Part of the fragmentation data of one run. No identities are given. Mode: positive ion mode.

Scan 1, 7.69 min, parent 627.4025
strong (>30%): 627.4018
medium (5-30%): 311.2943 312.3063 624.0319 624.9190 625.4162
weak (<5%): 85.1002 89.0578 113.1287 121.0976 133.0872 140.1499 173.0818 177.1088 191.1145 212.0984 212.9137 285.2766 353.9606 365.2627 409.2816 413.3805 421.2362 486.3190 594.3921 610.5505 616.9135 624.4141 624.4699 625.0243

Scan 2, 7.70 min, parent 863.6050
strong (>30%): 863.6055
medium (5-30%): 860.6580 861.5964 861.6782
weak (<5%): 197.0714 249.1138 249.1988 265.1429 304.1212 305.1574 311.2939 395.1964 439.2432 465.3511 482.2570 501.3812 547.3423 548.3223 565.3342 569.3475 603.4077 605.3742 625.3616 655.3897 675.5341 679.4487 813.5761 845.4210 847.5262 847.5941 849.5343 859.5339 859.5770 860.5249 860.5978 861.5136

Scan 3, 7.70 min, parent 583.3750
strong (>30%): 583.3772
medium (5-30%): 311.2971 581.3995
weak (<5%): 89.0601 101.0580 133.0870 155.1001 177.1134 179.1317 221.1408 312.2966 313.2970 372.2085 377.2177 408.1852 477.5639 555.4795 558.0121 565.4592 570.3165 572.3849 572.8770 579.8460 580.3790 580.8952

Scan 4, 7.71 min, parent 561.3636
strong (>30%): 561.3631
medium (5-30%): 311.2941 312.2963 559.3925
weak (<5%): 86.1092 89.0606 99.0479 113.1326 133.0849 177.1130 188.1044 205.1333 208.1323 221.1334 241.0683 259.0818 336.6844 349.2827 365.2767 417.2584 442.1423 500.1895 531.8580 550.3660 557.4070 558.0195 558.3519 558.4179 558.4604 558.8522 558.8891 559.3289

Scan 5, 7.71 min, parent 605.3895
strong (>30%): 605.3935
medium (5-30%): 311.2973 602.4324 602.9061 603.4216
weak (<5%): 89.0580 103.0763 114.1370 129.0887 145.1068 160.0464 177.1157 188.1065 261.0725 285.2874 303.1826 307.1651 312.3028 313.2964 316.3159 388.2364 449.3161 471.2910 479.3911 522.4036 576.8753 594.3914 595.4197 602.0184 602.4674 602.6874 602.7604

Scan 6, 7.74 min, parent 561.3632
strong (>30%): 561.3610
medium (5-30%): 311.2965 312.3034 558.8804 559.4070
weak (<5%): 89.0606 95.0617 124.0819 126.0903 139.0842 177.1138 188.1041 233.1109 249.1933 254.2247 276.1507 282.2794 298.6740 321.2347 324.3315 337.3337 365.2615 395.7328 415.2628 443.3734 515.3235 550.8798 558.3580 558.4292

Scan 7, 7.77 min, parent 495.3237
strong (>30%): 495.3252
medium (5-30%): 311.2975
weak (<5%): 89.0625 109.1053 115.1091 125.0559 133.0875 135.0982 149.9467 161.1184 166.0886 175.1351 177.1130 191.1426 199.1256 201.1586 215.1127 221.0286 221.1215 233.0141 267.2591 275.2605 311.2458 312.2937 336.0828 341.2613 343.7419 353.2686 371.2227 377.2100 389.2653 453.3304 476.3718 484.8437 492.3355 493.3675

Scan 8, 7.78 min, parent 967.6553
strong (>30%): 967.6605
weak (<5%): 108.0849 133.0859 154.1380 184.0738 204.1450 256.1269 261.1564 268.2154 311.2930 312.2991 325.2167 331.1645 370.2933 479.3435 481.3860 482.3651 490.3502 493.3978 507.3543 528.3394 551.3758 556.2379 683.3850 738.4810 739.4155 816.9938 854.6202 917.8669 948.6837 963.6147 963.6678 963.7209 964.6075 965.6018 965.6539

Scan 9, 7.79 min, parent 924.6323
strong (>30%): 924.6310
medium (5-30%): 921.6335 922.0129
weak (<5%): 86.0325 89.0595 167.1059 245.1509 245.9360 312.3004 387.2866 397.3413 451.3866 452.3829 453.3827 465.3708 482.3661 532.3589 639.3715 677.9683 823.5283 920.6440 921.5582 922.0988 922.5342 922.6127 923.0052

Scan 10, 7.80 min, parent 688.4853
strong (>30%): 81.0330 115.0732 117.0927 175.1329 177.1178 186.1254 215.1408 233.1761 244.1715 291.2141 685.4471 685.4846 685.9353 685.9717 686.4575 686.9533
medium (5-30%): 126.0699 139.1144 167.0686 215.1694 283.2682 311.1671 311.2433 331.2273 407.3080 505.3327 625.6554 669.5274

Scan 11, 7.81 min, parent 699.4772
strong (>30%): 699.4780
medium (5-30%): 117.0926 143.1079 157.1060 186.1230 697.5003
weak (<5%): 108.0843 141.1644 155.1009 165.1615 173.1318 191.1242 215.1214 238.1348 291.1956 299.2986 311.2979 329.1778 341.2151 387.2431 399.2513 400.1231 521.0749 540.4637 657.2423 696.3342 696.6002 697.0106 697.4207

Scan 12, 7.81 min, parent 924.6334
strong (>30%): 924.6323
medium (5-30%): 481.3605 921.6417 922.0153 922.6501
weak (<5%): 154.0063 166.0953 221.1541 221.1879 250.9101 309.2771 312.2961 313.3014 314.2760 349.1538 433.9478 459.3225 465.3716 473.4448 478.3849 480.3544 491.3470 502.8295 595.3254 596.9012 639.3450 640.3636 641.3922 653.4662 677.9822 720.3224 790.0117 920.6830 921.5732 922.5411 922.6060

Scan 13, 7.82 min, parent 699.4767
strong (>30%): 699.4764
medium (5-30%): 696.9929 697.4913
weak (<5%): 114.0924 117.0905 123.0791 177.9706 190.0462 244.1698 253.1815 273.1811 280.2038 283.1188 285.2926 302.2141 331.7165 347.3178 375.1873 412.2440 423.2118 441.3399 505.3351 540.4670 541.4659 561.3893 603.5466 640.9393 662.3585 671.4760 672.9468 679.4224 688.4957 695.5125 696.4420

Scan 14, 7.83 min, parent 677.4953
strong (>30%): 675.5017
medium (5-30%): 117.0909 137.1040 175.1340 233.1736 262.1915 674.4371 677.4865
weak (<5%): 99.0780 146.1172 157.1229 173.1375 177.1122 187.1171 204.1577 205.1544 215.1553 231.1570 234.1820 252.0870 291.2197 331.2527 407.3086 439.3400 465.3822 497.3933 527.3555 561.3892 581.4081 623.3875 674.5007 674.6003 674.6434 675.2930 675.4057 675.9708

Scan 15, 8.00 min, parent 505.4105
strong (>30%): 311.2975
medium (5-30%): 77.9369 97.1051 312.2984 503.3567 505.4052
weak (<5%): 85.1020 90.0451 109.1007 128.1065 133.0855 134.0895 143.0515 171.1035 175.1220 184.0686 186.0516 189.1279 189.1687 197.0826 202.1194 239.2387 288.0890 289.1385 312.2151 312.9360 313.2958 333.1642 388.2411 442.3820 461.3212 490.2956 502.8418 503.1140 503.3842 503.8112

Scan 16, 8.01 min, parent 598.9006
strong (>30%): 598.8989
medium (5-30%): 80.0528 85.0935 95.0489 143.0895 188.1012 221.1419 227.1293 232.1450 249.1143 285.2814 309.2890 319.1652 327.1925 342.1880 345.2310 431.2101 443.3299 455.3916 497.8430 512.3671 516.2970 587.4121 588.8982 594.7024 595.4178 595.9163 596.4110 596.7010 596.9055 597.0334 597.3693

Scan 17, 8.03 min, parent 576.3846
strong (>30%): 576.3864
medium (5-30%): 133.0845 573.4232 574.4212
weak (<5%): 81.0663 89.0625 146.0972 147.1198 149.0952 155.1037 183.0963 207.0999 232.1198 242.1661 258.2622 276.1563 279.0437 311.2865 315.1546 317.1739 319.2443 321.1673 335.0142 339.3289 340.1783 341.0978 439.2485 449.2432 450.2844 467.2305 557.3903 565.3869 573.2833 573.3491 573.9048

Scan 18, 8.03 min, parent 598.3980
strong (>30%): 598.3973
medium (5-30%): 89.0630 595.4500 595.9174 596.4305 596.5104
weak (<5%): 97.1001 110.0546 113.0942 119.0852 133.1006 138.0851 153.0892 167.1058 192.1859 221.0716 237.1113 254.1368 291.2042 297.2676 344.2278 389.1407 427.3243 465.3693 467.3012 481.2650 491.3037 525.2650 579.3217 579.4918 581.4413 582.6871 595.4007 596.3792

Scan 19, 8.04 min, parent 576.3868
strong (>30%): 573.4262 576.3862
medium (5-30%): 89.0598 123.1182 133.0894 188.1042 254.1398 295.8889 565.3943 573.2923 573.9051 574.4330
weak (<5%): 102.0644 121.0207 175.0969 177.1152 236.0825 241.2546 266.0977 272.1563 283.1665 296.1548 317.1795 319.2367 336.2608 351.3299 352.2480 358.2802 363.2769 426.2733 439.7506 487.3135 530.4324 570.3057 573.3734 574.3598

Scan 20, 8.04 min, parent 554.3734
strong (>30%): 554.3746
medium (5-30%): 89.0589 133.0844 188.1087 417.7471 543.3806 543.8879 551.3866 552.3720 552.4175
weak (<5%): 109.0925 135.0992 155.1006 171.1398 193.0991 197.1300 205.0915 230.0959 245.0739 266.1671 304.8208 309.2226 312.3179 367.2945 431.3457 444.1903 463.9240 485.3395 520.3251 535.4250 551.2419 551.4319 551.4854 551.8460

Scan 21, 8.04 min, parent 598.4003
strong (>30%): 598.3947
medium (5-30%): 89.0585 101.0524 121.0878 349.1286 587.9080 595.4517 596.4186
weak (<5%): 87.0544 117.0917 147.0822 177.0874 178.8892 213.1028 223.1733 249.0232 249.1925 265.2778 298.2686 301.1685 317.0850 319.2980 323.2605 341.2145 344.2382 460.2421 461.2608 547.3331 550.8372 570.9634 582.2334 583.1611 585.4619 596.0413

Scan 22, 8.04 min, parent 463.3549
strong (>30%): 311.2927 463.3574
medium (5-30%): 81.0719 84.0874 95.0890 97.0996 105.0708 109.1034 119.0871 123.1120 133.0868 135.0955 145.0982 157.1021 163.1514 174.1362 199.1591 205.1582 211.0887 216.1819 251.1894 295.1409 312.2941 313.2802 341.2844 351.0722 399.3098 408.3745 415.1564 423.2462 427.3565 445.3671 460.9183 461.0435 461.2620 461.3291

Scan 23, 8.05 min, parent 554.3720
strong (>30%): 554.3716
medium (5-30%): 144.0784 232.1279 551.3982 552.3528 552.4133
weak (<5%): 113.1274 119.0870 123.1022 133.0913 142.0717 142.9157 155.0980 188.1009 191.1725 199.0912 315.2654 375.2110 377.3235 399.3029 408.2494 417.2558 423.3606 427.3075 438.2635 463.3685 483.2632 510.4826 516.3268 537.3807 543.3735 543.8593 551.3434 551.8948 552.2335 552.6697

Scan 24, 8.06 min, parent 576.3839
strong (>30%): 576.3856
medium (5-30%): 133.0860 177.1115 573.4114 573.4728 573.9036 574.3907
weak (<5%): 85.1032 97.1062 103.0731 111.0829 125.0553 158.0388 163.0986 164.9511 166.0846 169.1904 177.0745 190.1091 197.1877 199.1174 221.1323 241.0625 254.1485 319.1454 377.2760 380.7739 386.1566 439.2704 513.3210 515.3649 543.6731

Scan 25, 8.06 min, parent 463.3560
strong (>30%): 311.2921 463.3494
medium (5-30%): 91.0527 123.0390 133.0979 146.1067 148.1238 168.0606 180.1364 195.0667 202.1806 219.2091 235.1051 247.1737 247.2404 261.1994 267.2759 271.1568 286.9991 312.2905 313.0705 313.3012 342.2794 343.3354 361.3057 381.3495 402.8217 414.3440 421.3772 425.3228 426.3882 441.2387 443.3716 445.3886 446.3629 461.2426

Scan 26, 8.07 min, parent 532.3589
strong (>30%): 532.3558
medium (5-30%): 89.0573 173.1521 175.1300 190.1228 521.3398 529.4001 529.8856 530.3503
weak (<5%): 81.0650 95.0502 101.0979 117.0785 128.1499 130.0956 133.0874 146.0977 161.1162 173.1059 177.1122 221.1379 227.1357 250.1613 259.1068 276.1691 310.2733 323.2000 379.1763 391.1901 403.1816 471.3965 499.4109 511.4145 518.2031 521.8699 530.2256

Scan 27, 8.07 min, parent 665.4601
strong (>30%): 663.4646 665.4601
medium (5-30%): 99.0830 133.0891 147.0846 169.1205 193.1190 209.0635 211.0979 267.0535 267.2493 289.1422 289.1867 338.2324 349.0275 351.3178 372.2245 382.3242 477.3481 478.4244 497.3684 557.7502 603.4068 603.4496 662.4761 662.9449 663.0587 663.9100
weak (<5%): 115.1047 157.1015 229.1414 385.2921 467.4597 481.3269 523.3622 663.3904

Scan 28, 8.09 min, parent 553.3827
strong (>30%): 553.3802
medium (5-30%): 232.1330 417.2396 543.3859 551.3819
weak (<5%): 115.1122 137.1315 173.1288 175.0909 197.0021 207.0692 214.1538 222.0568 251.0919 268.2116 299.2898 299.7088 363.2917 389.2810 429.2485 543.8958 544.3758 550.3583 550.6224 551.8624

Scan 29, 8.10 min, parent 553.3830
strong (>30%): 553.3821
medium (5-30%): 185.1370 210.1146 551.3999
weak (<5%): 115.1181 137.0592 146.0964 154.0900 185.0433 211.0984 214.1501 223.0960 243.1827 253.1304 253.7138 287.1557 309.2193 327.2371 389.2529 417.7488 495.2487 533.1779 539.4134 549.4921 550.4167 550.6263 551.3202

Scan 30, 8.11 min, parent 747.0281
strong (>30%): 117.0913 175.1340 186.1255 215.1454 233.1729 244.1652 273.1847 743.5451
medium (5-30%): 99.0793 101.0950 115.0771 129.1207 177.1338 186.1507 271.2127 291.2173 293.1997 302.2045 305.1361 311.2199 320.1981 322.2207 331.2373 418.2943 429.3077 447.2904 451.2180 496.3608 677.4423 731.4617 735.4843 743.4307 743.9982 744.4982
